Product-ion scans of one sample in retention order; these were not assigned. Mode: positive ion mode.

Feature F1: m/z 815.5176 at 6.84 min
772.498 = 65,
771.494 = 51,
692.530 = 5,
691.529 = 4,
674.520 = 100,
673.518 = 86,
653.541 = 5,
652.539 = 15,
651.536 = 15,
630.553 = 11,
629.552 = 7,
186.079 = 6,
185.077 = 10,
184.074 = 30,
164.009 = 11

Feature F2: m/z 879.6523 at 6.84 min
879.657 = 11,
815.541 = 100,
814.618 = 5,
814.539 = 8,
792.554 = 19,
772.498 = 11,
674.517 = 21,
652.541 = 3,
651.534 = 17

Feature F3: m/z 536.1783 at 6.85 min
519.139 = 30,
503.107 = 39,
415.036 = 28,
359.028 = 12,
344.974 = 18,
299.062 = 100,
283.031 = 3,
281.051 = 13,
239.095 = 7,
225.042 = 3,
223.065 = 3,
167.055 = 11,
149.044 = 8

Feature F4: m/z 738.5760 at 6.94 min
706.540 = 69,
694.540 = 19,
689.523 = 4,
627.534 = 83,
597.520 = 32,
579.536 = 95,
565.519 = 46,
546.523 = 37,
528.510 = 4,
484.282 = 8,
407.257 = 3,
385.274 = 13,
378.277 = 49,
361.274 = 100,
341.306 = 7,
293.286 = 3,
269.225 = 4,
262.253 = 6,
203.180 = 5,
184.075 = 5

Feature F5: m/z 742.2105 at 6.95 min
738.544 = 100,
706.540 = 15,
694.545 = 4,
627.536 = 21,
597.518 = 10,
579.535 = 18,
565.520 = 9,
546.522 = 8,
378.278 = 21,
361.273 = 39

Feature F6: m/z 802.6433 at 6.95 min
768.555 = 6,
744.589 = 44,
627.535 = 100,
413.305 = 3,
341.306 = 20,
184.074 = 7

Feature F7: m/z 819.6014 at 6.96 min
819.606 = 66,
802.612 = 44,
768.564 = 3,
761.584 = 16,
744.588 = 100,
678.549 = 6,
634.583 = 4,
627.535 = 63,
413.305 = 9,
390.279 = 4,
341.306 = 5,
184.074 = 29

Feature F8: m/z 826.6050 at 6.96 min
826.605 = 42,
819.607 = 100,
802.635 = 19,
802.581 = 17,
768.553 = 14,
761.589 = 27,
744.587 = 82,
678.550 = 12,
634.584 = 6,
627.537 = 57,
413.304 = 4,
185.078 = 3,
184.073 = 22

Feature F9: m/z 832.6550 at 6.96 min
826.609 = 51,
819.606 = 100,
802.619 = 25,
802.565 = 14,
774.601 = 88,
773.505 = 12,
768.550 = 21,
761.590 = 25,
745.589 = 9,
744.585 = 76,
678.556 = 9,
649.517 = 12,
634.580 = 5,
627.530 = 66,
341.306 = 3,
184.073 = 36

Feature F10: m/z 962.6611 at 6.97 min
962.664 = 100,
832.585 = 54,
826.607 = 6,
819.607 = 10,
802.582 = 3,
774.599 = 24,
773.506 = 4,
768.545 = 2,
761.594 = 3,
745.589 = 2,
744.589 = 6,
649.517 = 4,
627.536 = 6,
184.074 = 15

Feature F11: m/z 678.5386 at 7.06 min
678.543 = 5,
661.434 = 3,
537.525 = 6,
534.524 = 59,
516.514 = 8,
282.280 = 13,
264.269 = 100,
252.267 = 10

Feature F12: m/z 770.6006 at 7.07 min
702.546 = 11,
629.549 = 100,
339.291 = 8,
184.073 = 4

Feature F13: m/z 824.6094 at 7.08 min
824.604 = 20,
776.561 = 8,
758.548 = 4,
635.535 = 18,
466.329 = 4,
392.292 = 42,
385.273 = 100,
354.279 = 3,
307.300 = 12,
294.316 = 15,
184.073 = 4

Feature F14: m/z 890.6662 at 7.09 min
890.657 = 17,
862.631 = 100,
834.599 = 7,
824.624 = 6,
762.601 = 6,
184.073 = 15

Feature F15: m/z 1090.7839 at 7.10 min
1090.784 = 100,
890.663 = 24,
862.628 = 69,
834.601 = 13,
824.616 = 4,
762.592 = 5,
184.073 = 11

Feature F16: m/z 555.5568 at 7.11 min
555.550 = 24,
537.536 = 100,
535.521 = 7,
519.513 = 6,
284.279 = 3,
283.282 = 4,
267.280 = 7,
266.276 = 26,
265.272 = 33,
264.268 = 17,
254.282 = 3,
253.272 = 4

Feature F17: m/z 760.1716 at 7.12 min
639.622 = 5,
632.523 = 13,
610.580 = 20,
574.515 = 45,
537.535 = 10,
313.274 = 10,
185.078 = 5,
184.074 = 100

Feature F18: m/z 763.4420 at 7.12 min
761.172 = 12,
760.597 = 15,
185.076 = 32,
184.073 = 100,
125.000 = 4

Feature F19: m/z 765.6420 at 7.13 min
763.605 = 100,
186.078 = 10,
185.076 = 24,
184.074 = 88

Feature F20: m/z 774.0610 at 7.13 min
765.611 = 100,
763.600 = 16,
186.078 = 5,
185.076 = 6,
184.074 = 17

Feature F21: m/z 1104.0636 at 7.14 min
1104.062 = 11,
788.617 = 100,
552.535 = 19,
534.525 = 33,
524.370 = 5,
184.074 = 76,
125.000 = 4

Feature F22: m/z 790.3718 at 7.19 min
788.104 = 14,
778.579 = 20,
637.557 = 32,
387.288 = 4,
186.077 = 24,
185.075 = 47,
184.073 = 100,
125.000 = 5

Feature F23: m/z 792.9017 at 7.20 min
651.535 = 32,
187.080 = 7,
186.078 = 38,
185.077 = 43,
184.074 = 100

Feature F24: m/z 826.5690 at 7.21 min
826.575 = 31,
792.631 = 100,
791.622 = 21,
767.494 = 4,
651.536 = 8,
186.078 = 3,
185.077 = 3,
184.074 = 8

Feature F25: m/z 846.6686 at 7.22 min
846.671 = 24,
838.634 = 13,
788.616 = 100,
184.073 = 14

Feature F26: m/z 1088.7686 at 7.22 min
1088.771 = 94,
846.668 = 13,
788.618 = 100,
184.074 = 16

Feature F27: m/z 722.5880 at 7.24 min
605.317 = 5,
581.541 = 100,
580.539 = 14,
579.536 = 11,
279.115 = 6

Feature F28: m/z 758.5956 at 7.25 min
752.561 = 52,
741.549 = 9,
740.635 = 8,
734.551 = 5,
617.556 = 5,
611.538 = 34,
466.331 = 5,
413.306 = 20,
392.293 = 60,
385.274 = 12,
361.275 = 100,
330.282 = 3,
307.299 = 13,
294.316 = 17,
269.227 = 6,
203.179 = 7,
184.074 = 16,
171.117 = 3

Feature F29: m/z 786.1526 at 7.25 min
758.577 = 100,
758.505 = 6,
752.561 = 10,
741.545 = 6,
740.632 = 7,
617.563 = 4,
611.545 = 5,
413.305 = 11,
392.291 = 4,
385.275 = 8,
361.276 = 6,
185.076 = 7,
184.073 = 88

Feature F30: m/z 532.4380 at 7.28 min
532.442 = 3,
515.411 = 12,
391.285 = 21,
329.217 = 5,
301.140 = 5,
279.160 = 6,
167.034 = 9,
149.023 = 100,
143.016 = 8

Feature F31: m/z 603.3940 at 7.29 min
532.481 = 6,
532.473 = 3,
532.433 = 19,
515.410 = 74,
391.284 = 55,
329.236 = 3,
329.215 = 23,
301.141 = 13,
279.159 = 17,
167.037 = 11,
149.023 = 100,
143.015 = 25

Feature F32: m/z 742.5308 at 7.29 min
742.537 = 100,
725.519 = 2,
725.483 = 2,
707.600 = 1,
699.502 = 7,
627.557 = 3,
627.534 = 2,
627.508 = 1,
603.564 = 2,
603.530 = 1,
603.445 = 2,
603.302 = 2,
601.568 = 1,
601.509 = 5,
579.554 = 2,
579.533 = 1,
532.500 = 1,
532.458 = 2,
532.439 = 6,
515.412 = 22,
421.288 = 1,
391.284 = 17,
347.224 = 1,
341.314 = 1,
329.244 = 1,
329.215 = 9,
301.143 = 6,
279.160 = 7,
219.178 = 1,
213.107 = 1,
167.033 = 3,
164.007 = 7,
161.030 = 1,
149.023 = 19,
143.016 = 2,
120.962 = 1

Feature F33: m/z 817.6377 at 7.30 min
817.643 = 100,
785.654 = 93,
785.562 = 5,
776.607 = 20,
776.536 = 3,
186.077 = 3,
185.077 = 4,
184.074 = 38

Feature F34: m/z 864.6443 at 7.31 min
864.646 = 100,
862.635 = 46,
817.643 = 6,
785.654 = 3,
184.074 = 19

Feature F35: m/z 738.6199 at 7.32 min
738.623 = 100,
655.561 = 53,
558.564 = 7,
549.552 = 3,
535.533 = 4,
535.334 = 98,
449.336 = 7,
291.114 = 4,
264.268 = 14,
235.053 = 3

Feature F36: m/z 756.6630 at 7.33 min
754.575 = 91,
738.624 = 86,
615.562 = 24,
613.556 = 100,
605.551 = 24,
594.580 = 8,
576.571 = 41,
558.560 = 11,
365.306 = 4,
363.286 = 4,
292.298 = 3,
264.269 = 24

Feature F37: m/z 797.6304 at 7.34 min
656.568 = 100,
655.567 = 68

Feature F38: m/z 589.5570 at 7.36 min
548.540 = 24,
530.530 = 6,
282.279 = 15,
264.268 = 100,
252.268 = 12

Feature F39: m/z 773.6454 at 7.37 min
773.639 = 100,
658.542 = 27,
641.514 = 8,
632.568 = 66,
631.569 = 5,
623.505 = 8,
385.273 = 11,
313.274 = 42,
311.238 = 3,
293.229 = 3,
184.073 = 25

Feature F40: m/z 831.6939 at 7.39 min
831.692 = 100,
820.588 = 45,
780.589 = 3,
762.597 = 6,
679.565 = 52,
184.073 = 27

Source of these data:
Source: Mus musculus
Sample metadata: genotype: Abca1/Abcg1 double knockout, cone specific; time: 1 year old; material: retinal tissue
Data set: Metabolomics Workbench ST000682 - GNPS - Retinal tissue knockout to study efflux of cholesterol (AGCA1/G1 double KO - TY and LysM cre) - part II
MassIVE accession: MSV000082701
